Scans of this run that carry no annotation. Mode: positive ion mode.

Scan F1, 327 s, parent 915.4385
-----
164.9305 63
198.9744 423
300.9231 110
334.9655 34
423.1885 999
515.2398 64
599.1736 411
915.4301 347
-----

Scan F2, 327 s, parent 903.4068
-----
198.9746 183
244.9495 45
250.8796 164
268.8906 743
299.2577 369
300.2613 83
306.9060 793
324.9167 239
362.9331 999
403.9603 54
587.1464 600
628.1754 44
767.4814 231
811.3654 45
-----

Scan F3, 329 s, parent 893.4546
-----
81.0700 44
95.0857 62
124.9376 61
146.9819 52
198.9742 499
260.9290 47
278.9401 300
299.2572 265
423.1883 999
441.1979 39
515.2354 171
577.1918 212
595.2022 172
893.4531 275
-----

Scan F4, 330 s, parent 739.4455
-----
115.0866 35
124.9375 41
176.9927 40
198.9743 999
216.9848 59
423.1886 487
475.2452 40
497.2255 33
739.4501 825
-----

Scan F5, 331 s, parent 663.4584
-----
327.0775 165
383.1414 290
439.2032 376
495.2664 726
551.3286 380
607.3911 235
663.4657 999
-----

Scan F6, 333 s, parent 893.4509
-----
95.0857 74
124.9378 59
146.9818 89
198.9743 504
260.9308 49
278.9404 349
299.2581 298
423.1887 999
515.2360 179
577.1923 245
595.2014 166
710.6152 62
767.4849 48
893.4532 342
-----

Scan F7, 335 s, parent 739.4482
-----
124.9376 41
176.9922 53
198.9743 999
216.9849 67
287.1955 45
423.1888 337
475.2443 38
497.2252 41
739.4502 822
-----

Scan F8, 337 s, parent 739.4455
-----
124.9377 46
176.9931 48
198.9742 999
216.9853 61
287.1945 52
423.1882 334
475.2445 40
739.4499 785
-----

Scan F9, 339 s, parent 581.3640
-----
104.9789 16
140.1540 14
301.0524 32
303.0681 459
581.3641 999
-----

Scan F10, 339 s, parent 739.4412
-----
176.9921 37
198.9742 999
423.1870 258
739.4512 770
-----

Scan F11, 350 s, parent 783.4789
-----
91.9250 46
104.0770 25
114.0941 22
168.0549 26
310.0736 25
518.2172 27
539.4059 128
625.7005 32
753.4619 115
773.4581 29
783.4821 999
-----

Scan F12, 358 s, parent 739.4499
-----
124.9372 41
176.9917 31
198.9742 751
216.9849 30
287.1954 38
423.1888 348
441.1999 41
497.2265 32
739.4504 999
-----

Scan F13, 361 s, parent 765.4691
-----
177.9630 16
198.9742 16
199.8262 13
264.7786 11
267.0631 25
290.1503 12
521.3963 219
623.7568 13
695.7494 13
735.4592 144
765.4703 999
-----

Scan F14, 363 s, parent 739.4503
-----
144.0181 27
198.9743 695
205.9089 23
287.1959 25
423.1885 305
475.2432 35
491.5284 27
723.7888 25
739.4512 999
-----

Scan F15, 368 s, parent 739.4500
-----
124.9374 125
142.9483 31
176.9930 34
198.9742 999
216.9849 37
287.1969 33
423.1875 530
441.1990 34
739.4499 609
-----

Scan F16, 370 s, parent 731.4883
-----
95.0854 31
195.0030 999
537.4890 117
731.4801 152
-----

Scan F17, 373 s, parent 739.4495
-----
124.9377 84
198.9743 744
216.9853 34
423.1879 405
441.2003 30
739.4499 999
-----

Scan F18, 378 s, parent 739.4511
-----
124.9377 103
176.9926 41
198.9743 809
216.9844 32
287.1962 26
423.1887 639
739.4503 999
-----

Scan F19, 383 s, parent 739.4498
-----
124.9373 107
176.9931 33
198.9745 753
423.1884 648
441.1969 74
497.2252 26
505.8246 26
702.6736 24
739.4503 999
-----

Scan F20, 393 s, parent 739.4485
-----
124.9374 87
176.9917 30
183.0621 21
198.9743 655
361.9195 23
423.1891 572
441.1943 30
739.4515 999
-----

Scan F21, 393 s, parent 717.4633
-----
81.0701 67
95.0859 31
109.1011 34
120.9663 93
151.1117 32
176.9929 38
195.0030 999
299.2580 307
401.2054 34
419.2175 537
441.2169 81
497.2790 406
523.4713 109
717.4540 232
-----

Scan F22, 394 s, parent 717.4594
-----
95.0856 76
120.9660 69
195.0028 999
299.2569 262
401.2052 62
419.2170 612
441.2176 78
497.2794 591
523.4708 139
717.4492 390
-----

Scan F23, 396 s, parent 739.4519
-----
124.9373 24
161.1777 23
189.8968 23
198.9747 471
423.1883 505
721.4550 24
739.4512 999
-----

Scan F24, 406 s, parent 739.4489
-----
124.9374 139
142.9475 32
176.9926 44
198.9744 952
216.9857 33
423.1888 999
441.1988 42
739.4481 920
-----

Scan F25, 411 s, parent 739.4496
-----
124.9371 78
198.9743 579
423.1882 692
441.2000 23
719.8992 21
739.4489 999
-----

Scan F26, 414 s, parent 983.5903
-----
85.0284 34
91.9253 34
645.3461 258
673.3777 119
915.6029 999
-----

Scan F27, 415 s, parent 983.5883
-----
127.0392 39
405.1379 41
645.3465 299
673.3768 172
757.9386 32
915.6015 999
-----

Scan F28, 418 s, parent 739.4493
-----
124.9375 132
176.9930 31
198.9743 601
423.1885 991
542.4589 38
555.5519 41
559.3508 36
637.3335 38
739.4492 999
-----

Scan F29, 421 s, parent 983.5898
-----
85.0285 38
312.2304 30
405.1373 44
642.7270 31
645.3446 202
650.5848 31
673.3823 110
692.5009 31
915.4162 38
915.6025 999
-----

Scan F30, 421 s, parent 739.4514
-----
124.9373 90
198.9744 698
423.1884 861
739.4487 999
-----

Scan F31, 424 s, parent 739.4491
-----
198.9743 521
423.1885 762
441.2023 27
739.4503 999
-----

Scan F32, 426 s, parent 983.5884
-----
77.1051 50
85.0288 71
91.0250 52
238.9319 59
259.1273 60
272.8652 71
405.1365 76
509.0818 71
645.3461 117
673.3734 132
825.0886 90
915.6039 999
-----

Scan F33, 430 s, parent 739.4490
-----
124.9372 86
142.9482 34
198.9742 651
216.9854 45
287.1948 44
423.1888 986
423.2457 34
739.4470 999
-----

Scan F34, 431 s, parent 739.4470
-----
124.9378 105
142.9478 31
198.9743 730
216.9849 33
423.1886 999
441.1945 67
739.4414 789
-----

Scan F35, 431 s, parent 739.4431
-----
124.9376 109
176.9914 57
198.9744 679
423.1885 999
739.4373 689
-----

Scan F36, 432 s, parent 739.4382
-----
124.9373 107
198.9743 631
216.9837 51
423.1880 999
441.1990 38
483.2916 99
739.4295 755
-----

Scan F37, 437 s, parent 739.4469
-----
124.9372 71
198.9742 683
287.1944 51
423.1886 936
739.4457 999
-----

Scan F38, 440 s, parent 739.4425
-----
124.9369 100
198.9744 790
216.9838 35
423.1885 999
441.1941 63
483.2905 66
739.4396 885
-----

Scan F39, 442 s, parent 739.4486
-----
124.9373 95
176.9921 54
198.9742 621
423.1885 999
441.1997 60
739.4485 813
-----

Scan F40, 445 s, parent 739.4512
-----
124.9377 68
176.9928 45
198.9743 636
216.9850 49
423.1887 999
475.2370 32
739.4501 819
-----

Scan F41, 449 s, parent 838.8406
-----
90.9767 221
158.9641 469
226.9518 999
294.9366 54
362.9251 279
430.9159 237
-----

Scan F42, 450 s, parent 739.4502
-----
124.9376 106
176.9923 56
198.9742 782
423.1886 999
739.4495 891
-----

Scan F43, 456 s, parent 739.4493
-----
124.9376 143
198.9743 687
216.9858 46
423.1885 999
739.4501 679
-----

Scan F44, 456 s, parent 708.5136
-----
327.0775 86
383.1402 223
439.2031 501
495.2664 999
551.3284 559
607.3910 643
663.4547 475
-----

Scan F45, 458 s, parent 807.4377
-----
124.9380 72
198.9742 456
423.1882 611
739.4505 999
-----

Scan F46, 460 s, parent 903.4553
-----
198.9743 999
216.9858 49
423.1897 55
767.4821 772
-----

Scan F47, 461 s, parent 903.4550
-----
164.9299 31
176.9927 41
198.9743 974
216.9849 58
268.8908 86
299.2568 50
306.9062 81
315.2258 35
362.9335 122
423.1888 35
587.1473 72
767.4818 999
-----

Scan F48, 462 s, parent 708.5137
-----
167.9797 34
327.0780 77
383.1416 199
401.2060 30
423.1887 72
439.2037 435
495.2666 999
551.3286 595
607.3914 670
663.4538 508
-----

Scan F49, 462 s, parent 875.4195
-----
198.9744 587
423.1886 618
739.4501 999
-----

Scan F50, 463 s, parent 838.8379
-----
90.9766 225
158.9642 416
226.9517 999
294.9375 53
362.9268 305
430.9142 248
498.9014 31
-----

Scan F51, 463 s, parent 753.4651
-----
198.9743 999
216.9847 42
423.1881 85
437.2045 108
753.4628 794
-----

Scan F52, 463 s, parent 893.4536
-----
81.0700 35
95.0857 44
124.9374 54
142.9483 36
198.9743 383
260.9295 49
278.9402 308
299.2578 350
423.1886 999
515.2356 223
559.1783 36
577.1920 280
595.2034 174
893.4537 369
-----

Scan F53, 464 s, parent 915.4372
-----
144.1060 31
198.9744 279
300.9241 42
423.1880 999
599.1743 433
645.3436 45
799.3497 39
913.3951 37
915.4358 392
-----

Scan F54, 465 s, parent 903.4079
-----
226.9397 54
250.8801 108
268.8906 755
299.2575 385
300.2617 60
306.9061 744
324.9167 250
344.9226 65
347.9334 58
362.9330 999
403.9607 74
587.1470 594
628.1734 55
811.3566 54
-----

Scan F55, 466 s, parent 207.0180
-----
115.9641 999
116.9720 57
133.9747 372
156.9907 123
165.9912 80
166.0497 38
184.0016 142
-----

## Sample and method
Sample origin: Bacillus subtilis
Instrument: Q-Exactive
Study: SystemWide MS course MZmine-GNPS tutorial Test Data
Keywords: Metabolomics, MZmine, GNPS, test data
MassIVE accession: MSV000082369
